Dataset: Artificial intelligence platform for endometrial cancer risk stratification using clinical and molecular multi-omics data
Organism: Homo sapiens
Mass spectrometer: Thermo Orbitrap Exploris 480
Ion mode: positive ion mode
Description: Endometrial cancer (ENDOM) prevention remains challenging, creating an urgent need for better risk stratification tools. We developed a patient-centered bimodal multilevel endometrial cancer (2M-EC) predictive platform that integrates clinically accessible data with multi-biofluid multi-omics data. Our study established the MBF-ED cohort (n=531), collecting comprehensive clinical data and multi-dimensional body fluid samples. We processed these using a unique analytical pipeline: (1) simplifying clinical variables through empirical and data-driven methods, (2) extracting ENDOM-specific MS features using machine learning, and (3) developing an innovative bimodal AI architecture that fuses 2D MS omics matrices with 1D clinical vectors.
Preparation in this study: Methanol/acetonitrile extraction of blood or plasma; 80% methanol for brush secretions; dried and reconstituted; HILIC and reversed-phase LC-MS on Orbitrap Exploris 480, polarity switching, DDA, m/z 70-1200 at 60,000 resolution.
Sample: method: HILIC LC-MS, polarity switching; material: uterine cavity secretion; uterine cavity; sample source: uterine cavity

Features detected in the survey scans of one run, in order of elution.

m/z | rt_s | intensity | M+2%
797.501 | 299 | 1.1e6 | -
848.630 | 299 | 1.0e6 | -
473.345 | 299 | 9.4e5 | -
952.677 | 299 | 9.3e5 | -
489.318 | 299 | 8.5e5 | -
841.528 | 299 | 8.1e5 | -
517.371 | 299 | 7.2e5 | -
561.399 | 299 | 7.0e5 | -
605.426 | 299 | 6.7e5 | -
451.363 | 299 | 6.4e5 | -
495.388 | 299 | 5.5e5 | -
429.318 | 299 | 5.5e5 | -
445.292 | 299 | 5.1e5 | -
539.415 | 299 | 4.9e5 | -
182.075 | 299 | 4.7e5 | -
286.108 | 301 | 4.8e5 | -
105.104 | 301 | 1.1e6 | -
102.055 | 301 | 7.2e5 | -
87.026 | 302 | 5.3e5 | -
104.053 | 303 | 4.0e6 | 4
104.102 | 303 | 2.3e6 | -
180.049 | 303 | 6.8e5 | -
330.060 | 303 | 5.2e5 | -
194.022 | 303 | 1.3e6 | -
85.028 | 303 | 7.6e5 | -
158.067 | 304 | 9.6e5 | -
86.097 | 305 | 4.1e6 | -
139.050 | 305 | 1.9e6 | -
85.029 | 305 | 1.2e6 | -
104.103 | 306 | 1.7e6 | -
311.269 | 306 | 1.5e6 | -
159.065 | 306 | 4.8e5 | -
615.180 | 307 | 1.3e6 | 8
84.045 | 307 | 5.0e6 | -
116.071 | 307 | 3.5e6 | -
206.040 | 307 | 1.7e6 | -
222.014 | 307 | 6.0e5 | -
262.038 | 309 | 1.0e6 | -
589.229 | 309 | 8.5e5 | -
512.416 | 309 | 1.8e6 | -
145.050 | 309 | 1.5e6 | -
468.389 | 309 | 1.3e6 | -
584.473 | 309 | 6.8e5 | -
628.499 | 309 | 6.6e5 | -
533.345 | 309 | 5.9e5 | -
424.363 | 309 | 5.5e5 | -
716.552 | 309 | 4.9e5 | -
84.044 | 310 | 5.8e6 | -
116.071 | 310 | 4.5e6 | -
982.956 | 310 | 1.4e6 | -
104.103 | 310 | 9.6e5 | -
418.143 | 310 | 6.6e5 | -
91.321 | 311 | 1.5e6 | -
838.914 | 311 | 8.4e5 | -
730.824 | 311 | 5.1e5 | -
287.244 | 311 | 4.9e5 | -
968.884 | 311 | 2.0e6 | -
169.986 | 311 | 1.2e6 | -
530.282 | 311 | 8.1e5 | -
246.095 | 311 | 7.5e5 | -
984.858 | 311 | 5.4e5 | -
269.161 | 312 | 3.5e6 | -
803.876 | 312 | 1.7e6 | -
286.122 | 312 | 9.6e5 | -
242.132 | 312 | 6.4e5 | -
599.424 | 312 | 5.9e5 | -
260.150 | 312 | 4.7e5 | -
282.120 | 313 | 5.9e6 | -
499.251 | 313 | 2.5e6 | -
122.081 | 313 | 1.6e6 | -
150.077 | 313 | 1.0e6 | -
113.000 | 313 | 6.6e5 | -
183.076 | 313 | 6.5e5 | -
71.060 | 313 | 5.7e5 | -
189.135 | 313 | 5.2e5 | -
111.055 | 313 | 1.1e6 | -
621.371 | 313 | 7.3e5 | -
224.113 | 314 | 4.0e6 | -
501.066 | 314 | 3.0e6 | 18
148.004 | 314 | 1.4e6 | -
376.051 | 314 | 1.4e6 | -
256.093 | 314 | 9.6e5 | -
328.139 | 314 | 9.3e5 | -
400.198 | 314 | 9.3e5 | -
425.250 | 314 | 8.0e5 | -
539.021 | 314 | 7.3e5 | -
877.109 | 314 | 6.3e5 | -
150.112 | 314 | 5.4e5 | -
167.048 | 314 | 5.1e5 | -
102.091 | 314 | 4.8e5 | -
206.102 | 315 | 1.5e6 | -
104.103 | 315 | 1.1e6 | -
241.080 | 315 | 1.0e6 | -
119.016 | 315 | 8.8e5 | -
188.092 | 315 | 5.0e5 | -
127.019 | 315 | 4.8e5 | -
311.269 | 315 | 1.0e6 | -
251.037 | 316 | 3.9e6 | 10
626.080 | 316 | 2.9e6 | 25
751.095 | 316 | 2.0e6 | 28
